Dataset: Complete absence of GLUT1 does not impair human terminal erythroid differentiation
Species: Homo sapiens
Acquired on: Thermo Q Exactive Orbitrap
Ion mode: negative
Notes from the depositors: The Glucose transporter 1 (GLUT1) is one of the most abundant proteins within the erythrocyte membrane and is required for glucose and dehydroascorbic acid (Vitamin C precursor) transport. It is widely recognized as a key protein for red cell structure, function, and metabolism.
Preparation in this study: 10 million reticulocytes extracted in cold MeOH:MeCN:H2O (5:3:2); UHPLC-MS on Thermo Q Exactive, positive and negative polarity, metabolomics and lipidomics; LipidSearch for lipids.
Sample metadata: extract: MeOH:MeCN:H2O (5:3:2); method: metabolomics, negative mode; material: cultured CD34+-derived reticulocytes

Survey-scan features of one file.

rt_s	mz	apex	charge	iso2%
145	243.1234	1.2e4	-	-
145	832.5129	1.2e4	-	-
145	295.2277	1.2e4	-	-
145	729.6252	1.2e4	-	-
145	133.9903	1.1e4	-	-
145	199.0967	1.0e4	-	-
146	802.5604	7.8e4	-	-
146	761.5820	6.8e4	1	-
146	187.0966	6.7e4	-	-
146	711.4776	4.6e4	2	-
146	813.5465	3.6e4	-	-
146	835.5327	3.4e4	-	-
146	339.2901	3.3e4	-	-
146	539.3386	3.2e4	1	-
146	543.4809	3.0e4	-	-
146	387.2933	2.9e4	-	-
146	723.4789	2.0e4	2	-
146	786.6722	2.0e4	-	-
146	684.9565	1.7e4	-	-
146	136.8974	1.5e4	-	-
146	535.3509	1.5e4	-	-
146	561.4372	1.2e4	-	-
146	864.4483	1.0e4	-	-
146	117.0178	8.5e3	-	-
146	701.4273	7.0e4	1	-
146	199.1331	2.1e4	-	-
146	509.2608	1.8e4	-	-
146	215.1281	9.2e3	-	-
146	844.6065	8.3e3	-	-
146	392.3083	7.1e4	-	-
146	451.2902	4.2e4	-	-
146	724.4870	3.7e4	2	-
146	745.5028	3.6e4	1	-
146	306.1347	2.3e4	-	-
146	838.4325	1.7e4	1	-
146	549.3831	1.2e4	-	-
146	373.2775	1.2e4	-	-
146	371.0656	1.2e4	-	-
147	347.1534	6.9e4	-	-
147	579.3572	6.4e4	-	-
147	771.5187	6.0e4	1	-
147	378.2927	3.6e4	-	-
147	536.4072	3.2e4	-	-
147	799.5497	3.1e4	1	-
147	522.3894	2.5e4	-	-
147	431.3173	2.2e4	-	-
147	475.3902	2.1e4	-	-
147	684.4552	1.7e4	-	-
147	481.3022	1.6e4	-	-
147	861.5495	1.6e4	-	-
147	487.4186	1.3e4	-	-
147	211.1332	1.2e4	-	-
147	257.1391	9.9e3	-	-
147	231.1751	9.9e3	-	-
147	462.1166	9.5e3	-	-
147	464.2774	9.0e3	-	-
147	149.9933	8.5e3	-	-
147	111.0073	8.2e3	-	-
147	173.0808	5.5e4	-	-
148	227.0143	8.7e3	-	-
148	325.2565	6.9e3	-	-
148	101.0592	1.1e4	-	-
148	745.1382	9.1e3	-	-
148	283.2278	1.0e4	-	-
148	367.2436	7.5e3	-	-
149	327.1813	2.4e4	-	-
149	640.3517	2.4e4	-	-
149	577.3566	6.0e4	1	-
149	613.3333	3.8e4	-	-
149	615.3317	1.5e4	-	-
149	327.2541	9.0e3	-	-
150	157.0858	5.6e4	-	-
150	347.1535	4.7e4	-	-
150	250.1444	2.6e4	-	-
150	466.3098	1.1e4	-	-
150	792.5596	1.0e4	-	-
150	706.5713	8.2e3	-	-
150	594.1228	3.1e4	-	-
150	502.2942	2.4e4	-	-
150	797.5334	1.7e4	1	-
150	472.2585	1.1e4	-	-
150	613.4060	9.2e3	-	-
150	289.0868	8.8e3	-	-
150	869.6109	8.8e3	-	-
150	190.0137	8.0e3	-	-
150	243.1599	7.6e3	-	-
150	635.4529	4.9e4	1	-
150	621.4372	4.5e4	1	-
150	431.3190	9.3e3	-	-
150	371.0658	9.1e3	-	-
151	294.1346	1.6e4	-	-
151	113.0229	7.0e3	-	-
151	611.4083	2.2e4	-	-
151	539.3256	9.9e3	-	-
151	461.3484	9.0e3	-	-
151	112.0389	8.7e3	-	-
151	843.5932	7.6e3	-	-
151	773.6334	7.4e3	-	-
152	385.3071	5.5e4	1	-
152	371.2914	4.1e4	1	-
